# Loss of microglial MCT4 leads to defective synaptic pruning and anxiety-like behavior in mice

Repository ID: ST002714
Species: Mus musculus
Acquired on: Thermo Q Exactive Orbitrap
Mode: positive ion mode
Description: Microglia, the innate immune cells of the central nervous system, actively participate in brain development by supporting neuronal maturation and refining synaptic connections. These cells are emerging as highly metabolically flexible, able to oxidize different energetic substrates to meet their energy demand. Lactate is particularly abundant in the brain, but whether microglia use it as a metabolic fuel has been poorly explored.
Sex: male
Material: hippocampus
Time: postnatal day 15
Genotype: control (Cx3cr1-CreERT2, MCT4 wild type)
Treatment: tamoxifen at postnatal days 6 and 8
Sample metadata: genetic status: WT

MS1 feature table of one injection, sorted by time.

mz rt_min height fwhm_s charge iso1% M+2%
142.123 1.82 3.8e4 1 - - -
273.167 1.83 6.5e4 2 - - -
194.118 1.83 1.1e5 4 - - -
302.305 1.83 7.0e4 4 - - -
202.159 1.83 6.3e4 6 - - -
211.988 1.83 3.4e4 3 - - -
211.132 1.84 2.6e4 6 - - -
88.509 1.85 2.5e5 4 - - -
218.121 1.85 2.2e5 2 - - -
115.073 1.85 1.1e5 9 - - -
353.232 1.85 8.4e4 1 - - -
296.648 1.85 5.0e4 5 - - -
106.046 1.85 3.6e4 7 - - -
304.894 1.85 3.0e4 3 - - -
110.017 1.85 2.4e5 2 - - -
205.017 1.85 2.2e5 7 - - -
390.206 1.85 1.7e5 1 - - -
111.522 1.85 1.1e5 3 - - -
454.293 1.85 6.2e4 4 - - -
73.047 1.85 5.0e4 6 - - -
223.181 1.85 4.6e4 7 - - -
136.062 1.85 3.7e4 5 - - -
86.097 1.85 3.3e4 9 - - -
132.066 1.85 2.6e4 3 - - -
151.131 1.85 2.6e4 6 - - -
149.045 1.86 3.5e5 1 - - -
192.051 1.86 1.4e5 1 - - -
438.298 1.86 1.4e5 7 1 32 -
167.056 1.86 1.2e5 1 - - -
310.162 1.86 1.0e5 2 - - -
420.764 1.86 1.0e5 5 1 45 -
525.375 1.86 7.8e4 6 - - -
520.340 1.86 7.5e4 2 - - -
191.071 1.86 7.4e4 1 - - -
781.557 1.86 7.4e4 4 - - -
155.143 1.86 7.0e4 5 - - -
407.249 1.86 5.3e4 5 - - -
128.107 1.86 4.3e4 3 - - -
571.286 1.86 4.2e4 6 - - -
132.056 1.86 3.9e4 8 - - -
278.610 1.86 3.6e4 5 - - -
417.740 1.86 3.3e4 4 - - -
139.112 1.86 3.2e4 4 - - -
234.170 1.86 3.1e4 7 - - -
546.282 1.86 2.5e4 5 - - -
385.754 1.86 2.5e4 4 - - -
101.071 1.87 5.6e5 9 - - -
494.324 1.87 3.9e5 3 1 25 -
496.340 1.87 3.8e5 7 1 30 -
81.045 1.87 2.5e5 10 - - -
111.023 1.87 2.1e5 3 - - -
522.356 1.87 1.8e5 5 1 22 -
399.770 1.87 1.6e5 5 - - -
95.060 1.87 1.5e5 5 - - -
544.340 1.87 1.5e5 3 1 38 -
97.076 1.87 1.3e5 6 - - -
84.508 1.87 1.3e5 3 - - -
392.259 1.87 1.2e5 2 - - -
464.314 1.87 1.2e5 4 1 24 -
372.244 1.87 1.1e5 2 1 31 -
274.625 1.87 9.2e4 3 - - -
290.610 1.87 8.9e4 2 - - -
518.322 1.87 7.2e4 3 - - -
394.242 1.87 7.0e4 5 - - -
299.633 1.87 6.9e4 2 - - -
406.759 1.87 6.2e4 2 - - -
134.072 1.87 5.8e4 1 - - -
516.306 1.87 5.8e4 2 - - -
424.778 1.87 5.2e4 6 - - -
478.329 1.87 5.1e4 5 - - -
401.246 1.87 4.6e4 4 - - -
303.058 1.87 4.4e4 5 - - -
258.279 1.87 4.2e4 2 - - -
413.780 1.87 4.0e4 6 - - -
208.132 1.87 3.0e4 2 - - -
86.042 1.87 2.7e4 4 - - -
227.164 1.87 2.4e4 3 - - -
480.309 1.87 5.5e4 5 - - -
257.222 1.88 5.1e5 1 - - -
141.102 1.88 7.3e4 1 - - -
412.778 1.88 2.5e4 4 - - -
393.740 1.88 1.2e5 6 - - -
274.274 1.88 9.2e4 8 - - -
400.272 1.88 7.0e4 5 2 39 -
401.727 1.88 2.0e4 5 - - -
531.328 1.88 1.6e4 2 - - -
402.735 1.89 2.2e4 2 - - -
498.346 1.89 2.0e4 3 - - -
767.542 1.89 1.9e4 7 - - -
335.222 1.89 7.3e4 3 - - -
636.351 1.89 2.5e4 3 - - -
548.372 1.89 1.6e4 3 - - -
205.060 1.90 3.5e5 1 - - -
524.371 1.90 3.2e5 6 - - -
127.016 1.90 2.9e5 1 - - -
432.764 1.90 2.2e5 5 2 51 -
502.293 1.90 2.0e5 4 1 27 -
415.262 1.90 1.6e5 5 2 50 -
408.759 1.90 1.6e5 5 - - -
253.143 1.90 1.1e5 1 - - -
570.283 1.90 1.0e5 6 - - -
834.601 1.90 9.9e4 8 1 61 -
754.537 1.90 8.4e4 4 1 54 -
84.619 1.90 8.2e4 2 - - -
832.584 1.90 8.1e4 5 1 57 -
808.583 1.90 7.1e4 4 1 45 -
724.528 1.90 6.6e4 2 1 54 24
428.269 1.90 6.5e4 6 - - -
421.266 1.90 5.2e4 5 - - -
356.294 1.90 4.5e4 4 - - -
838.631 1.90 3.8e4 3 - - -
787.545 1.90 3.7e4 2 2 110 -
622.409 1.90 3.7e4 4 - - -
230.248 1.90 3.6e4 7 - - -
357.302 1.90 3.3e4 4 - - -
420.283 1.90 2.7e4 2 - - -
295.227 1.90 2.6e4 4 - - -
608.392 1.90 2.4e4 5 - - -
444.763 1.90 2.4e4 4 - - -
184.069 1.90 2.2e4 4 - - -
297.243 1.90 2.2e4 4 - - -
133.064 1.90 2.0e4 3 - - -
732.555 1.90 6.5e5 4 1 47 -
155.047 1.90 6.0e5 1 - - -
782.568 1.90 3.7e5 5 1 49 -
526.293 1.90 3.0e5 5 1 27 -
84.508 1.90 2.0e5 2 - - -
706.539 1.90 1.7e5 3 1 43 12
731.606 1.90 1.4e5 3 1 39 -
780.554 1.90 1.3e5 4 - - -
426.358 1.90 1.2e5 4 1 21 -
792.555 1.90 1.0e5 4 1 49 -
406.747 1.90 1.0e5 5 - - -
748.528 1.90 9.5e4 3 1 40 -
228.136 1.90 9.0e4 1 - - -
332.331 1.90 8.8e4 4 - - -
750.543 1.90 7.7e4 4 1 47 -
704.523 1.90 7.5e4 2 1 48 -
756.551 1.90 7.4e4 4 1 52 -
806.569 1.90 7.4e4 2 1 58 -
216.142 1.90 7.4e4 7 - - -
774.543 1.90 7.2e4 2 1 50 -
184.074 1.90 6.1e4 4 - - -
530.324 1.90 5.4e4 5 - - -
621.304 1.90 5.4e4 3 - - -
776.559 1.90 5.0e4 5 1 49 -
428.374 1.90 4.8e4 2 - - -
752.559 1.90 4.7e4 2 - - -
330.228 1.90 4.6e4 4 - - -
361.274 1.90 4.0e4 3 - - -
407.260 1.90 3.8e4 3 - - -
90.065 1.90 3.8e4 3 - - -
482.324 1.90 3.8e4 4 - - -
678.508 1.90 3.7e4 8 - - -
594.377 1.90 3.3e4 3 - - -
771.576 1.90 3.3e4 2 2 59 -
728.520 1.90 3.0e4 3 - - -
81.393 1.90 2.9e4 4 - - -
731.541 1.90 2.8e4 2 - - -
422.273 1.90 2.6e4 2 - - -
610.371 1.90 2.5e4 2 - - -
84.284 1.90 2.4e4 6 - - -
87.399 1.90 2.3e4 6 - - -
195.138 1.90 2.3e4 4 - - -
836.543 1.90 2.0e4 4 - - -
106.053 1.90 2.0e4 3 - - -
193.123 1.90 1.8e4 3 - - -
311.222 1.90 1.6e4 6 - - -
758.570 1.91 5.1e5 3 1 51 -
786.601 1.91 4.2e5 3 1 53 -
186.131 1.91 3.9e5 5 1 11 -
729.591 1.91 2.5e5 3 - - -
788.615 1.91 1.9e5 3 1 41 15
768.555 1.91 1.4e5 3 1 41 18
232.137 1.91 1.3e5 2 - - -
200.165 1.91 9.4e4 1 - - -
610.336 1.91 6.8e4 5 - - -
411.740 1.91 6.1e4 4 - - -
766.539 1.91 5.2e4 2 - - -
392.760 1.91 4.9e4 5 - - -
126.022 1.91 4.2e4 5 - - -
746.570 1.91 4.0e4 3 - - -
746.606 1.91 3.9e4 4 1 68 -
409.260 1.91 3.7e4 5 - - -
703.575 1.91 3.7e4 2 - - -
179.064 1.91 3.4e4 2 - - -
423.740 1.91 3.4e4 3 - - -
580.361 1.91 2.8e4 3 - - -
84.731 1.91 2.6e4 5 - - -
791.542 1.91 1.7e4 4 - - -
337.237 1.92 1.2e5 1 - - -
319.227 1.92 9.1e4 1 - - -
207.124 1.92 3.7e4 3 - - -
377.231 1.92 3.2e4 1 - - -
73.029 1.92 3.0e4 1 - - -
244.191 1.92 6.6e4 1 - - -
90.008 1.93 4.2e4 2 - - -
416.337 1.93 1.9e4 2 - - -
176.056 1.93 1.6e4 3 - - -
153.128 1.93 8.2e3 3 - - -
